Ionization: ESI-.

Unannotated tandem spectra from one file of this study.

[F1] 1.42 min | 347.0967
- '297.118': 25
- '298.122': 3
- '299.095': 3
- '301.092': 100
- '302.095': 12
- '303.096': 2
- '309.118': 49
- '310.121': 6
- '313.113': 9
- '347.097': 46

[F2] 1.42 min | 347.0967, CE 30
- '96.862': 100

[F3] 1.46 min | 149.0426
- '128.032': 2
- '131.032': 6
- '133.022': 2
- '135.027': 100
- '137.022': 8
- '139.001': 7
- '141.016': 3
- '142.996': 62
- '143.999': 2
- '145.011': 7
- '149.043': 58

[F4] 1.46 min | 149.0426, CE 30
- '71.011': 29
- '89.022': 100
- '149.042': 32

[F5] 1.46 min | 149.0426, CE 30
- '71.012': 38
- '89.022': 100
- '96.863': 32
- '149.043': 35

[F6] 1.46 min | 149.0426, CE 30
- '89.022': 100
- '96.859': 44
- '149.043': 36

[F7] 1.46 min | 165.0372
- '128.032': 2
- '131.032': 6
- '133.022': 2
- '135.027': 100
- '137.022': 8
- '139.001': 7
- '141.016': 3
- '142.996': 62
- '143.999': 2
- '145.011': 7
- '149.043': 58
- '150.046': 2
- '161.043': 27
- '165.037': 50

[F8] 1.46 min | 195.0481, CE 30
- '59.012': 14
- '71.012': 15
- '72.991': 14
- '75.006': 77
- '85.027': 13
- '99.006': 27
- '129.016': 61
- '130.990': 23
- '150.999': 16
- '159.028': 19
- '195.049': 100

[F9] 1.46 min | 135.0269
- '128.032': 2
- '131.032': 6
- '132.027': 2
- '133.022': 2
- '135.027': 100

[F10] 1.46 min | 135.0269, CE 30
- '75.006': 100
- '135.027': 21

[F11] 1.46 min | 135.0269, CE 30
- '72.991': 16
- '75.006': 100
- '96.861': 14
- '135.027': 32

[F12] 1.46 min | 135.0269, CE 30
- '59.012': 11
- '72.990': 19
- '75.006': 100
- '96.858': 11
- '135.027': 23

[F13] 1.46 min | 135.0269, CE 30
- '59.012': 12
- '72.991': 14
- '75.006': 100
- '96.861': 10
- '135.026': 22

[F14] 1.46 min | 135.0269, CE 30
- '75.006': 100
- '135.027': 23

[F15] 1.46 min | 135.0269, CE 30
- '75.006': 100
- '135.028': 40

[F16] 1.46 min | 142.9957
- '128.032': 2
- '131.032': 6
- '133.022': 2
- '135.027': 100
- '137.022': 8
- '139.001': 7
- '141.016': 3
- '142.996': 62

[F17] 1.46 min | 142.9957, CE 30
- '71.011': 47
- '85.027': 29
- '87.006': 33
- '96.860': 24
- '124.985': 34
- '142.996': 100

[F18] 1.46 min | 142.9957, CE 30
- '71.011': 58
- '124.985': 37
- '142.995': 100

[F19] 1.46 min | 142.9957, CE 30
- '85.027': 82
- '142.995': 100

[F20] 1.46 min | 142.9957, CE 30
- '71.011': 48
- '96.860': 53
- '142.995': 100

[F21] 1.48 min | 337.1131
- '337.113': 100

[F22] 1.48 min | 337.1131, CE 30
- '96.863': 100

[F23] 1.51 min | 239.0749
- '239.075': 100

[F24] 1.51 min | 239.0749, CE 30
- '72.610': 65
- '96.863': 100
- '136.983': 75

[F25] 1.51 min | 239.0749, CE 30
- '136.982': 72
- '154.993': 100

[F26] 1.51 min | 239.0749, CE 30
- '154.993': 100

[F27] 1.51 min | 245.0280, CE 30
- '97.027': 100
- '141.016': 75
- '152.993': 13
- '166.995': 17

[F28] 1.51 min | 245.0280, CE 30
- '97.027': 100
- '141.016': 72
- '166.996': 16

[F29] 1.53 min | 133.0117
- '129.016': 4
- '133.012': 100

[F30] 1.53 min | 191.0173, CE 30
- '57.032': 3
- '72.991': 3
- '73.027': 4
- '85.027': 26
- '87.006': 19
- '102.946': 15
- '111.006': 100
- '117.016': 7
- '129.016': 7
- '146.895': 4
- '146.936': 4
- '154.995': 7
- '162.890': 4
- '173.006': 9
- '191.017': 10

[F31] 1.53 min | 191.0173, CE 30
- '57.032': 3
- '72.991': 4
- '73.027': 3
- '85.027': 24
- '87.006': 20
- '99.006': 3
- '102.946': 15
- '111.006': 100
- '117.016': 6
- '129.016': 7
- '146.895': 3
- '146.935': 4
- '154.996': 7
- '162.891': 5
- '173.006': 8
- '191.017': 10

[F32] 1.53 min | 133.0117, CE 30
- '71.012': 66
- '72.990': 11
- '89.022': 5
- '115.001': 100
- '133.011': 19

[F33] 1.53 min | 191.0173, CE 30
- '57.032': 2
- '72.991': 2
- '73.027': 3
- '85.027': 24
- '87.006': 25
- '96.861': 3
- '102.946': 18
- '111.006': 100
- '117.016': 5
- '129.016': 7
- '146.896': 5
- '146.936': 6
- '154.995': 6
- '162.890': 5
- '173.006': 8
- '191.017': 9

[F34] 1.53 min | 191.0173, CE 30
- '57.033': 2
- '72.991': 3
- '73.027': 3
- '85.027': 24
- '87.006': 23
- '96.861': 2
- '102.946': 29
- '111.006': 100
- '117.016': 5
- '129.016': 7
- '146.896': 5
- '146.936': 6
- '154.996': 6
- '162.891': 5
- '173.005': 9
- '191.017': 9

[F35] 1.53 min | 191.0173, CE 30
- '57.033': 3
- '72.991': 6
- '73.027': 6
- '85.027': 29
- '87.006': 18
- '99.006': 4
- '102.946': 21
- '111.006': 100
- '117.016': 8
- '129.016': 9
- '146.895': 5
- '146.935': 5
- '154.996': 9
- '162.890': 7
- '173.006': 11
- '191.017': 9

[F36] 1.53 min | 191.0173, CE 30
- '72.991': 4
- '85.027': 24
- '87.006': 20
- '87.923': 6
- '96.860': 5
- '102.946': 58
- '111.006': 100
- '117.017': 6
- '129.017': 7
- '146.895': 10
- '146.936': 15
- '154.996': 7
- '162.890': 13
- '173.006': 7
- '191.017': 9

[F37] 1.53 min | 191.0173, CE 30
- '57.033': 4
- '72.991': 5
- '73.027': 5
- '85.027': 33
- '87.006': 20
- '96.860': 4
- '99.005': 3
- '102.946': 39
- '111.006': 100
- '117.016': 9
- '129.017': 8
- '146.895': 8
- '146.936': 8
- '154.996': 8
- '162.890': 14
- '173.006': 10
- '191.016': 11

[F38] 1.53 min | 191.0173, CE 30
- '85.027': 26
- '87.006': 19
- '87.923': 6
- '96.862': 4
- '102.946': 71
- '111.006': 100
- '117.017': 5
- '129.016': 6
- '146.896': 11
- '146.935': 17
- '154.995': 6
- '162.890': 11
- '173.006': 7
- '191.018': 9

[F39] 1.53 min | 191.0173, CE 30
- '59.012': 6
- '85.027': 24
- '87.006': 24
- '87.923': 5
- '96.863': 6
- '102.946': 56
- '111.006': 100
- '117.017': 4
- '129.016': 6
- '146.895': 15
- '146.935': 11
- '162.890': 13
- '173.006': 5
- '191.017': 7

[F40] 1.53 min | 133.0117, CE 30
- '71.012': 72
- '72.991': 10
- '89.022': 6
- '115.001': 100
- '133.011': 16

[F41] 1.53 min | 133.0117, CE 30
- '71.012': 75
- '72.991': 11
- '89.022': 7
- '115.001': 100
- '133.011': 19

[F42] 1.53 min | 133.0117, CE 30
- '71.012': 67
- '72.991': 14
- '89.022': 9
- '115.001': 100
- '133.011': 17

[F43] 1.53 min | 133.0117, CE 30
- '71.011': 71
- '72.991': 10
- '89.022': 7
- '96.860': 7
- '115.001': 100
- '133.011': 20

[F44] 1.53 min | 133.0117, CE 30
- '71.011': 65
- '72.991': 9
- '89.022': 7
- '96.861': 6
- '115.001': 100
- '115.918': 9
- '133.012': 16

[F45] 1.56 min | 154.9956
- '129.016': 4
- '133.012': 100
- '134.014': 3
- '154.996': 7

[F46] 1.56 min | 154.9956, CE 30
- '67.017': 11
- '83.011': 56
- '96.859': 6
- '111.006': 100
- '154.996': 6

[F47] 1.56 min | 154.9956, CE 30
- '67.017': 9
- '83.011': 58
- '111.006': 100
- '154.995': 6

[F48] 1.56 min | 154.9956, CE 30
- '67.017': 12
- '83.011': 59
- '96.863': 6
- '111.006': 100
- '154.995': 8

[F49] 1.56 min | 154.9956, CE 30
- '67.017': 11
- '83.011': 50
- '110.981': 5
- '111.006': 100

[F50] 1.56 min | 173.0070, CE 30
- '72.991': 3
- '85.027': 23
- '99.006': 3
- '101.022': 5
- '111.006': 100
- '129.016': 7
- '154.996': 14
- '173.006': 6

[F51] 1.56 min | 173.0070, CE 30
- '72.991': 2
- '85.027': 22
- '99.006': 3
- '101.022': 5
- '111.006': 100
- '129.016': 7
- '154.996': 12
- '173.006': 6

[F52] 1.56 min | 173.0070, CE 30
- '72.990': 2
- '85.027': 22
- '99.006': 3
- '101.022': 5
- '111.006': 100
- '129.016': 8
- '154.996': 13
- '173.006': 7

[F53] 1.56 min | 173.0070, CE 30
- '72.991': 3
- '85.027': 23
- '99.006': 4
- '101.022': 5
- '111.006': 100
- '129.016': 7
- '142.996': 3
- '154.996': 13
- '173.006': 7

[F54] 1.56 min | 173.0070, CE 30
- '72.991': 3
- '85.027': 22
- '99.006': 3
- '101.022': 5
- '111.006': 100
- '129.016': 8
- '154.996': 14
- '173.006': 5

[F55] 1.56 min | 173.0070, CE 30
- '71.011': 4
- '72.991': 3
- '83.011': 2
- '85.027': 21
- '99.006': 4
- '101.022': 5
- '111.006': 100
- '112.985': 2
- '129.016': 7
- '142.996': 4
- '154.996': 12
- '173.006': 6

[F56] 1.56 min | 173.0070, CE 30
- '72.991': 2
- '85.027': 22
- '99.006': 3
- '101.022': 5
- '111.006': 100
- '129.016': 7
- '154.996': 13
- '173.006': 6

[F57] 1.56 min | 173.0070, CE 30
- '72.991': 3
- '85.027': 22
- '99.006': 3
- '101.022': 5
- '111.006': 100
- '129.016': 8
- '154.996': 13
- '173.006': 5

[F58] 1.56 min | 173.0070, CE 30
- '71.011': 3
- '72.991': 2
- '85.027': 20
- '99.006': 5
- '101.022': 5
- '111.006': 100
- '129.016': 7
- '142.996': 4
- '154.996': 13
- '173.006': 6

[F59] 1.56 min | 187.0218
- '161.043': 43
- '165.037': 9
- '182.991': 100
- '183.993': 4
- '187.022': 23

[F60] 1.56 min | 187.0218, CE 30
- '72.906': 17
- '81.032': 15
- '96.858': 22
- '99.042': 38
- '143.032': 23
- '158.890': 14
- '159.027': 29
- '187.022': 100

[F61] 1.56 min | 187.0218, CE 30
- '96.858': 20
- '99.043': 51
- '115.037': 18
- '142.895': 26
- '143.032': 22
- '158.890': 23
- '159.027': 22
- '187.022': 100

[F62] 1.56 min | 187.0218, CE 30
- '81.032': 27
- '99.043': 53
- '158.889': 31
- '187.022': 100

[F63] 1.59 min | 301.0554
- '301.055': 100
